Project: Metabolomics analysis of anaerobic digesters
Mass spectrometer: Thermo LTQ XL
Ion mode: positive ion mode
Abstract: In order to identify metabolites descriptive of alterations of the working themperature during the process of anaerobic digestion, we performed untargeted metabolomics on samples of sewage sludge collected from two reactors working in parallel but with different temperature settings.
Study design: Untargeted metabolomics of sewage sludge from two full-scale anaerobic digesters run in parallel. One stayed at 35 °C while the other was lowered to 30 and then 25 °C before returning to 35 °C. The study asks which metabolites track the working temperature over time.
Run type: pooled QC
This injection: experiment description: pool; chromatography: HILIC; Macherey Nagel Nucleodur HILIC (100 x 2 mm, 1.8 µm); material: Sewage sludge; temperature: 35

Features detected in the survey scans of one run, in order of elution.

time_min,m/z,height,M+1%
5.18,144.982,1.7e5,-
5.19,187.144,1.0e4,-
5.22,111.066,1.5e4,-
5.22,145.097,1.2e4,-
5.22,105.042,9.9e3,-
5.22,277.960,8.3e3,-
5.22,226.057,7.8e3,-
5.24,64.015,2.4e5,-
5.24,409.183,1.2e4,-
5.24,526.430,1.0e4,-
5.25,69.044,2.6e5,-
5.25,503.376,8.6e3,-
5.27,144.982,1.9e5,-
5.27,266.088,1.2e4,-
5.28,129.066,8.0e3,-
5.28,113.045,7.8e3,-
5.30,164.110,3.2e5,-
5.30,171.149,5.5e4,-
5.30,163.017,2.1e4,-
5.30,391.284,1.2e4,-
5.30,459.350,9.1e3,-
5.31,388.254,6.8e4,16
5.31,227.127,9.7e3,-
5.31,326.066,7.6e3,-
5.33,193.143,8.3e3,-
5.34,60.044,3.9e5,-
5.34,88.075,3.2e5,-
5.34,69.044,2.8e5,2
5.34,64.015,2.6e5,2
5.34,111.066,1.2e4,-
5.34,73.039,1.0e4,-
5.34,300.965,9.5e3,-
5.34,152.959,9.3e3,-
5.36,162.946,1.5e4,-
5.36,165.113,1.4e4,-
5.36,210.079,1.2e4,-
5.36,328.321,1.0e4,-
5.36,113.070,1.0e4,-
5.36,242.284,9.3e3,-
5.36,168.068,8.1e3,-
5.39,59.060,3.6e5,-
5.39,177.032,6.0e4,-
5.39,161.091,2.1e4,-
5.39,129.065,1.4e4,-
5.39,79.991,1.0e4,-
5.39,288.252,8.7e3,-
5.41,370.295,4.4e4,27
5.41,286.106,1.4e4,-
5.41,364.091,1.1e4,-
5.41,288.117,1.1e4,-
5.41,553.207,9.1e3,-
5.41,570.456,7.6e3,-
5.42,112.050,3.7e5,-
5.44,286.106,1.7e4,-
5.44,468.388,9.4e3,-
5.44,276.280,7.5e3,-
5.45,137.045,3.2e5,-
5.47,60.044,3.7e5,-
5.47,69.044,2.8e5,-
5.47,144.982,2.5e5,-
5.47,175.107,1.7e4,-
5.47,124.086,1.4e4,-
5.48,414.321,4.5e4,-
5.48,114.091,1.7e4,-
5.48,251.077,1.4e4,-
5.48,424.362,7.6e3,-
5.50,199.180,1.0e4,-
5.51,286.122,1.5e4,-
5.51,81.044,1.2e4,-
5.53,251.069,1.5e4,-
5.53,307.036,1.2e4,-
5.54,80.993,9.1e3,-
5.54,60.063,7.5e3,-
5.56,287.116,1.2e5,-
5.56,268.097,2.2e4,-
5.56,131.081,1.0e4,-
5.57,269.080,6.0e4,-
5.57,79.990,1.3e4,-
5.57,228.196,9.9e3,-
5.59,182.948,2.1e4,-
5.59,200.902,1.7e4,-
5.59,104.992,1.3e4,-
5.59,415.324,1.3e4,-
5.59,330.336,1.2e4,-
5.59,441.343,1.1e4,-
5.60,144.982,2.6e5,3
5.60,123.091,2.7e4,-
5.60,302.305,2.3e4,-
5.60,325.072,1.3e4,-
5.60,96.921,1.1e4,-
5.60,326.066,9.7e3,-
5.60,590.425,8.9e3,-
5.62,88.075,2.6e5,-
5.62,515.242,4.6e4,38
5.62,166.072,1.6e4,-
5.62,288.117,1.3e4,-
5.62,198.922,9.8e3,-
5.63,60.044,3.5e5,-
5.63,69.044,2.9e5,-
5.63,64.015,2.9e5,-
5.63,81.987,5.3e4,-
5.65,152.056,2.9e5,-
5.65,145.097,1.0e4,-
5.66,112.896,1.1e4,-
5.69,146.980,8.4e4,-
5.69,74.096,4.6e4,-
5.69,83.060,3.8e4,-
5.69,242.080,2.8e4,-
5.69,284.222,9.6e3,-
5.71,288.110,6.5e4,-
5.71,123.091,2.8e4,-
5.71,120.966,1.1e4,-
5.71,105.042,9.2e3,-
5.72,103.955,7.6e3,-
5.74,286.120,1.9e4,-
5.74,438.379,8.8e3,-
5.76,268.097,1.7e4,-
5.76,166.974,1.6e4,-
5.76,89.079,8.6e3,-
5.76,206.024,8.2e3,-
5.77,286.107,1.8e4,-
5.77,286.123,1.4e4,-
5.79,275.277,1.1e5,-
5.79,386.238,2.5e4,-
5.79,181.028,2.2e4,-
5.79,325.072,1.4e4,-
5.79,407.167,1.1e4,-
5.80,168.933,1.1e4,-
5.80,138.091,8.8e3,-
5.82,112.047,1.7e4,-
5.82,152.959,1.2e4,-
5.82,131.081,8.8e3,-
5.83,60.044,3.4e5,-
5.83,286.108,1.5e4,-
5.83,331.046,1.4e4,-
5.83,228.102,1.3e4,-
5.83,228.092,1.1e4,-
5.83,96.921,8.3e3,-
5.83,100.112,8.0e3,-
5.85,553.209,1.9e4,-
5.85,228.093,1.0e4,-
5.86,64.015,2.4e5,-
5.86,140.001,1.9e4,-
5.88,69.044,2.8e5,2
5.88,513.203,4.8e4,21
5.88,404.248,2.1e4,-
5.88,294.154,1.6e4,-
5.89,60.044,2.9e5,-
5.89,88.075,2.1e5,-
5.89,258.181,1.4e4,-
5.89,315.084,1.3e4,-
5.89,80.993,1.3e4,-
5.89,288.117,1.2e4,-
5.89,371.052,1.1e4,-
5.89,205.118,8.4e3,-
5.91,111.066,3.2e4,-
5.91,113.047,1.6e4,-
5.91,433.283,1.5e4,-
5.91,274.279,1.4e4,-
5.91,152.058,1.2e4,-
5.91,326.068,8.9e3,-
5.92,165.113,2.3e4,-
5.92,233.915,1.4e4,-
5.92,260.933,1.3e4,-
5.92,235.913,1.2e4,-
5.92,397.293,9.5e3,-
5.97,372.347,2.5e4,-
5.97,82.052,8.9e3,-
5.97,230.102,8.7e3,-
5.98,247.209,8.3e3,-
5.98,112.033,7.6e3,-
6.00,495.193,4.0e4,-
6.00,113.071,1.3e4,-
6.01,339.141,7.6e4,20
6.01,432.280,5.5e4,-
6.03,266.053,8.8e4,12
6.03,250.079,8.9e3,-
6.04,113.070,1.8e4,-
6.04,453.209,1.4e4,-
6.04,246.242,1.1e4,-
6.06,81.987,2.6e4,-
6.06,229.095,7.5e3,-
6.09,112.054,1.5e4,-
6.09,113.047,1.4e4,-
6.10,60.044,2.4e5,-
6.10,64.015,1.3e5,-
6.10,379.147,2.7e4,-
6.10,471.184,1.7e4,-
6.12,112.895,2.4e4,-
6.12,468.388,8.6e3,-
6.13,522.594,7.8e3,-
6.15,228.103,1.6e4,-
6.15,496.198,8.2e3,-
6.16,286.150,5.0e4,13
6.16,112.052,3.1e4,-
6.16,164.113,1.2e4,-
6.18,165.109,2.2e4,-
6.18,120.966,2.0e4,-
6.18,288.118,7.6e3,-
6.19,79.989,3.9e5,-
6.19,165.113,3.0e4,-
6.21,341.156,7.6e3,-
6.22,430.264,2.3e4,-
6.22,469.203,1.4e4,-
6.22,114.091,1.3e4,-
6.22,288.252,9.4e3,-
6.22,451.193,8.1e3,-
6.22,391.223,8.0e3,-
6.24,124.086,2.3e4,-
6.24,448.275,2.0e4,28
6.24,131.162,7.6e3,-
6.25,104.992,3.2e4,-
6.25,453.324,1.4e4,-
6.25,152.059,9.7e3,-
6.28,60.044,2.8e5,-
6.28,453.359,1.8e4,-
6.28,96.921,1.3e4,-
6.28,343.215,9.2e3,-
6.28,453.211,7.7e3,-
6.28,56.049,7.5e3,-
6.30,79.989,3.4e5,-
6.30,471.182,4.5e4,-
6.30,254.175,4.4e4,-
6.30,453.332,2.0e4,46
6.30,307.063,1.1e4,-
6.30,503.376,8.9e3,-
6.30,114.892,7.5e3,-
6.32,397.294,8.3e3,-
6.33,190.012,2.3e4,-
6.33,498.400,2.2e4,-
6.33,290.085,9.7e3,-
6.35,511.395,2.1e5,25
6.35,306.059,1.1e5,-
6.35,326.378,3.5e4,22
6.35,502.373,2.8e4,-
6.35,459.350,1.8e4,-
6.35,183.062,1.1e4,-
6.35,153.053,1.0e4,-
6.35,472.185,9.7e3,-
6.35,269.100,8.4e3,-
6.35,164.106,7.6e3,-
6.36,112.049,7.6e3,-
6.38,326.157,1.1e4,-
6.41,477.331,2.4e4,-
6.42,120.966,9.6e3,-
6.42,511.188,8.3e3,-
6.44,476.305,7.2e4,29
6.44,270.315,1.4e4,-
6.44,498.238,8.5e3,-
6.44,361.226,7.9e3,-
6.45,356.388,8.6e3,-
6.47,411.322,7.8e3,-
6.48,165.109,3.4e4,-
6.48,302.269,1.1e4,-
6.50,497.235,3.2e4,-
6.50,282.048,2.1e4,-
6.50,363.141,2.0e4,-
6.50,487.178,1.2e4,-
6.51,101.071,2.3e5,-
6.51,244.092,1.7e5,10
6.51,381.152,2.2e4,-
6.51,104.992,1.0e4,-
6.53,118.086,5.0e4,-
6.53,165.109,3.7e4,-
6.53,332.331,1.1e4,-
6.53,302.145,9.2e3,-
6.54,406.202,1.3e5,21
6.54,304.299,1.0e5,20
6.54,342.212,5.1e4,-
6.54,360.222,3.5e4,-
6.54,474.290,1.9e4,-
6.54,288.253,1.5e4,-
6.56,112.050,2.7e5,-
6.56,176.139,2.1e4,-
6.56,114.091,1.8e4,-
6.56,223.074,7.9e3,-
6.57,79.989,2.6e5,-
6.57,83.060,1.6e4,-
6.59,112.895,1.6e4,-
6.59,212.118,1.2e4,-
6.60,300.289,1.6e5,15
6.60,455.351,1.1e4,-
6.62,358.342,5.1e4,25
6.62,608.383,7.6e3,-
6.63,274.267,1.1e5,13
6.63,274.281,9.9e4,-
6.63,164.115,1.1e4,-
6.63,81.044,9.8e3,-
6.65,276.280,1.1e5,6
6.65,274.286,6.5e4,16
6.65,274.261,5.5e4,-
6.65,112.888,1.2e4,-
6.65,262.237,1.0e4,-
6.66,60.044,3.1e5,-
6.66,123.091,1.0e5,-
6.66,274.259,5.8e4,-
6.66,286.273,2.8e4,-
6.66,274.293,2.0e4,-
6.66,140.002,1.6e4,-
6.66,274.298,1.4e4,-
6.66,274.310,9.8e3,-
6.66,66.148,9.4e3,-
6.66,542.264,9.3e3,-
6.68,274.265,7.3e4,20
6.68,274.288,5.6e4,-
6.68,330.311,4.2e4,-
6.68,274.238,2.4e4,-
6.68,274.300,1.4e4,-
6.68,513.230,9.8e3,-
6.68,391.353,8.1e3,-
6.69,274.405,2.8e4,-
6.69,274.208,2.5e4,-
6.69,274.247,1.9e4,-
6.69,546.399,1.3e4,-
6.71,272.258,1.2e5,19
6.71,368.424,4.4e4,27
6.71,279.170,8.5e3,-
6.71,256.258,8.4e3,-
6.72,275.271,3.8e4,-
6.72,266.053,8.0e3,-
6.74,164.106,1.3e4,-
6.74,394.352,8.9e3,-
6.74,318.279,8.8e3,-
6.74,415.324,8.2e3,-
6.75,60.044,3.0e5,-
6.75,242.284,1.6e5,15
6.75,258.242,1.3e5,13
6.75,274.262,3.1e4,-
6.75,643.468,1.5e4,92
6.75,81.987,1.3e4,-
6.75,672.489,8.3e3,-
6.77,170.128,8.6e3,-
6.78,165.109,4.3e4,-
6.78,276.276,1.4e4,-
6.78,177.032,1.2e4,-
6.80,275.272,2.0e4,-
6.80,585.927,1.5e4,-
6.80,274.234,8.1e3,-
6.81,284.098,1.7e5,-
6.81,498.362,2.4e4,-
6.81,274.209,1.4e4,-
6.83,101.071,4.3e5,-
6.83,123.091,1.3e5,-
6.83,520.331,7.3e4,23
6.83,322.054,3.9e4,-
6.83,556.404,2.9e4,49
6.83,541.261,2.9e4,-
6.83,527.384,2.8e4,-
6.83,69.044,2.8e4,-
6.83,614.446,2.0e4,74
6.83,284.330,1.5e4,-
6.83,164.105,1.4e4,-
6.83,274.300,1.3e4,-
6.83,242.238,1.1e4,-
6.84,246.242,7.1e4,-
6.84,585.425,2.3e4,38
6.84,344.228,8.9e3,-
6.86,164.106,2.6e4,-
6.86,358.367,2.5e4,32
6.86,498.864,1.6e4,-
6.86,192.141,1.4e4,-
6.86,274.238,1.3e4,-
6.87,285.102,1.8e4,-
6.87,518.316,1.6e4,-
6.87,286.119,1.4e4,-
6.87,124.086,1.3e4,-
6.87,316.196,1.0e4,-
6.87,392.254,7.5e3,-
6.89,330.336,4.5e4,-
6.89,328.321,2.7e4,-
6.89,362.326,2.3e4,-
6.89,313.154,1.3e4,-
6.89,247.246,1.2e4,-
6.89,131.162,8.1e3,-
6.90,60.044,3.8e5,-
6.90,74.096,4.4e4,-
6.90,527.885,2.1e4,-
6.90,320.294,1.2e4,-
6.90,124.095,8.3e3,-
6.90,415.323,7.8e3,-
6.92,373.350,1.3e4,-
6.92,537.331,7.5e3,-
6.93,302.305,6.7e4,-
6.93,165.109,5.9e4,-
6.93,356.352,2.5e4,-
6.93,435.250,1.5e4,-
6.93,325.227,1.0e4,-
6.93,194.484,7.9e3,-
6.95,244.263,2.2e5,10
6.95,228.268,2.4e4,-
6.95,164.114,1.8e4,-
6.95,329.324,9.8e3,-
6.96,214.252,2.8e4,-
6.96,371.265,2.4e4,-
6.96,688.482,1.7e4,-
6.96,262.201,1.3e4,-
6.96,114.091,1.2e4,-
6.96,260.222,9.8e3,-
6.98,303.308,1.0e4,-
6.98,225.134,7.9e3,-
